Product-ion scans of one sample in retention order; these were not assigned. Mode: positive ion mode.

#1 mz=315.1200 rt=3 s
105.034   19; 149.060   100; 150.063   12

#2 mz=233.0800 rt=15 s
96.922   100; 104.992   34; 164.930   55; 192.055   5; 208.955   13;
209.956   5; 210.952   13; 233.081   10

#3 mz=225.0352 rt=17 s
62.982   17; 104.992   61; 116.992   100; 135.003   51; 164.930   5;
165.014   6; 206.102   4

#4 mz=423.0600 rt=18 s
80.948   53; 185.042   12; 203.053   26; 365.106   100; 366.109   16

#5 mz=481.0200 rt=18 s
140.068   100; 198.985   18; 203.053   5; 228.996   6; 301.016   16;
365.106   36; 366.109   6

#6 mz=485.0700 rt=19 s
142.026   52; 142.948   50; 185.042   7; 203.054   22; 245.051   20;
261.029   4; 365.106   100; 366.110   19

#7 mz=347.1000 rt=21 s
85.029   2; 97.029   2; 129.052   2; 136.062   37; 140.069   2;
159.028   5; 167.043   25; 203.053   25; 211.069   17; 231.084   3;
347.095   100

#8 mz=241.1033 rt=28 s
56.965   4; 89.060   4; 97.064   4; 124.039   3; 155.001   7;
173.012   41; 177.006   2; 181.025   3; 181.048   3; 181.083   3;
191.023   35; 195.122   3; 199.093   3; 201.006   4; 205.132   3;
210.123   3; 219.019   6; 222.073   4; 223.143   3; 224.092   3;
241.104   100

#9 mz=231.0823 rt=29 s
84.960   6; 99.044   7; 141.980   6; 144.995   5; 161.049   4;
168.011   16; 171.063   100; 172.066   8; 173.012   12; 189.007   15;
189.043   10; 191.023   10; 207.018   6; 207.054   5; 231.084   71

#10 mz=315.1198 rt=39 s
105.034   18; 149.060   100; 150.063   10

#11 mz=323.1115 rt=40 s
135.171   3; 175.076   4; 233.823   4; 311.767   5; 323.110   100

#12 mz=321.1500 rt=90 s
303.141   100; 304.145   15; 321.153   63

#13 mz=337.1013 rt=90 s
51.061   1; 109.064   2; 112.979   2; 139.038   2; 173.894   2;
183.031   2; 184.170   14; 193.038   2; 201.125   2; 321.802   2;
337.101   100

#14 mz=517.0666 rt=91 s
210.969   7; 223.094   7; 223.977   5; 264.979   15; 265.988   5;
314.997   7; 316.002   7; 325.002   15; 343.998   100; 345.003   35;
362.009   8; 363.017   5; 393.269   5; 455.163   5

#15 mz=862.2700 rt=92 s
123.044   25; 139.039   62; 147.044   6; 165.055   16; 291.086   100;
292.089   14

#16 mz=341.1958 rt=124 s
57.034   2; 59.050   4; 71.049   2; 83.049   4; 85.065   3;
87.044   3; 89.060   4; 95.049   4; 95.085   2; 97.065   3;
99.044   9; 101.060   3; 107.086   4; 109.065   6; 111.080   4;
114.066   2; 121.065   3; 121.101   3; 123.080   6; 125.060   3;
125.096   4; 127.075   3; 133.086   2; 135.080   3; 137.060   4;
137.096   2; 139.075   2; 149.097   4; 151.075   3; 153.091   4;
165.091   3; 267.156   3; 305.173   3; 323.146   3; 323.184   5;
341.193   100

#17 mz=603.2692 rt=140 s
227.059   20; 245.070   100; 246.073   9; 263.080   45; 415.164   94;
416.168   21

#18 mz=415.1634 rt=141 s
89.060   11; 133.086   6; 227.059   28; 245.070   100; 246.073   10;
263.080   46; 264.084   5; 268.085   4; 415.163   30

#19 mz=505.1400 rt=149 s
163.028   4; 179.002   11; 197.012   41; 215.023   10; 249.043   5;
267.054   73; 268.057   9; 285.064   14; 295.049   100; 296.052   13;
311.080   5; 313.059   10

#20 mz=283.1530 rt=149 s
71.050   12; 72.081   15; 83.049   11; 89.060   14; 93.070   14;
95.049   11; 95.086   22; 97.065   13; 99.044   55; 101.060   25;
107.049   11; 107.086   16; 109.065   14; 111.081   11; 119.086   13;
131.086   11; 135.081   11; 135.117   14; 137.096   16; 139.075   10;
145.101   20; 163.112   26; 171.117   21; 173.096   15; 189.128   11;
191.107   30; 205.123   33; 213.128   12; 223.133   53; 227.128   19;
231.138   44; 247.133   37; 249.149   27; 265.143   60; 266.147   12;
283.152   100

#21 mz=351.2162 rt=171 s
81.070   5; 93.070   8; 95.086   6; 99.044   11; 99.080   6;
101.060   4; 107.086   8; 109.065   4; 109.101   5; 111.080   4;
119.086   4; 121.101   6; 123.081   6; 125.060   6; 125.096   5;
127.075   5; 135.080   4; 137.096   4; 139.075   5; 147.117   5;
149.096   10; 153.091   4; 165.091   6; 167.107   8; 171.117   4;
183.102   14; 189.127   5; 195.102   5; 209.117   15; 275.163   4;
291.120   10; 293.174   22; 294.177   4; 315.194   5; 333.205   11;
351.214   100

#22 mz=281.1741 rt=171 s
59.050   67; 71.050   16; 81.070   18; 85.065   12; 93.070   14;
95.049   12; 95.086   24; 96.044   11; 99.044   15; 99.081   10;
101.060   20; 107.085   16; 109.065   13; 109.101   14; 111.080   11;
121.101   15; 123.080   17; 125.060   10; 125.096   12; 127.112   25;
135.081   18; 137.096   27; 147.044   89; 147.117   11; 149.096   12;
155.107   15; 165.091   11; 177.091   14; 195.101   11; 205.086   67;
206.089   14; 245.153   25; 259.085   13; 263.164   34; 264.164   10;
281.172   100

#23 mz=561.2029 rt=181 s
179.002   13; 197.012   58; 198.016   5; 215.023   15; 237.044   5;
277.074   6; 295.085   51; 296.088   7; 313.096   10; 323.080   100;
324.084   15; 341.091   8; 515.195   5

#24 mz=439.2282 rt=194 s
59.050   10; 69.070   7; 81.070   8; 83.086   10; 85.065   11;
89.060   16; 93.070   10; 95.049   7; 95.086   16; 97.065   7;
97.101   7; 99.044   12; 107.086   12; 109.065   11; 109.101   9;
111.081   10; 117.091   7; 119.085   6; 121.101   10; 123.080   8;
125.096   13; 127.075   6; 133.085   7; 135.080   7; 135.117   9;
145.101   8; 149.061   7; 149.096   12; 151.111   6; 153.091   8;
163.112   10; 167.107   13; 213.112   9; 227.128   16; 233.078   11;
439.226   100

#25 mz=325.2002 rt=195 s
71.049   25; 71.086   25; 81.070   26; 83.049   16; 85.065   17;
93.070   24; 95.049   16; 95.086   34; 97.065   18; 99.044   100;
99.081   23; 105.070   18; 107.086   23; 109.065   21; 109.101   26;
111.081   21; 119.086   17; 121.101   22; 123.081   26; 125.096   22;
133.101   21; 135.081   24; 137.096   19; 139.076   16; 145.101   16;
149.060   40; 149.096   17; 151.112   16; 161.096   16; 163.112   18;
179.107   16; 261.185   17; 271.170   17; 289.180   51; 307.190   56;
325.199   98

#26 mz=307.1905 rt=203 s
57.070   15; 67.055   25; 69.070   10; 71.086   16; 79.054   12;
81.070   19; 83.086   11; 85.065   11; 93.070   19; 95.086   18;
97.065   15; 99.044   13; 99.080   16; 105.001   12; 107.086   26;
109.065   12; 109.101   28; 123.081   14; 125.096   17; 135.080   20;
137.096   13; 149.060   12; 149.096   13; 153.091   12; 163.076   60;
163.112   16; 165.092   11; 171.102   15; 191.107   43; 205.123   65;
243.175   12; 261.185   15; 271.169   13; 289.180   100; 290.183   25;
307.188   76

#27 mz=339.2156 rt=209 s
57.070   8; 67.055   13; 71.086   16; 81.070   21; 83.086   8;
85.065   10; 93.070   15; 95.049   10; 95.086   27; 99.044   11;
99.081   18; 105.070   9; 107.085   14; 109.065   11; 109.101   16;
119.086   10; 121.101   14; 123.081   13; 133.101   9; 135.117   12;
137.097   9; 141.091   8; 149.060   12; 149.096   8; 151.112   20;
153.091   8; 163.111   9; 170.058   10; 183.102   10; 223.132   10;
261.221   16; 278.246   8; 293.211   22; 296.258   22; 321.206   9;
339.214   100

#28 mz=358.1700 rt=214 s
55.055   33; 57.070   33; 59.050   39; 67.055   49; 69.070   37;
71.086   67; 81.070   76; 83.086   33; 93.070   63; 95.049   34;
95.086   100; 97.065   41; 97.101   47; 99.044   50; 99.081   54;
107.086   82; 109.101   52; 119.086   36; 121.101   55; 123.081   74;
125.096   96; 133.101   34; 135.117   39; 137.096   50; 141.091   48;
149.060   97; 151.112   32; 153.091   36; 155.107   33; 165.091   38;
183.101   35; 187.096   38; 189.112   51; 277.216   66; 305.211   44;
323.222   33

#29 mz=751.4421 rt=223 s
89.060   6; 313.179   5; 337.237   10; 437.194   100; 438.198   42;
439.199   5

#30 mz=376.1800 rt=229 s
105.034   43; 121.028   38; 149.060   13; 150.063   8; 163.075   100;
164.079   12; 179.070   94; 180.074   10; 195.065   4; 335.219   5

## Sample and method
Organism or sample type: Homo sapiens
Instrument: Q Exactive
Sample: material: oral cavity swab; time: day 4; method: C18 reverse phase, positive ESI, Q Exactive; extract: ethanol-water (9:1)
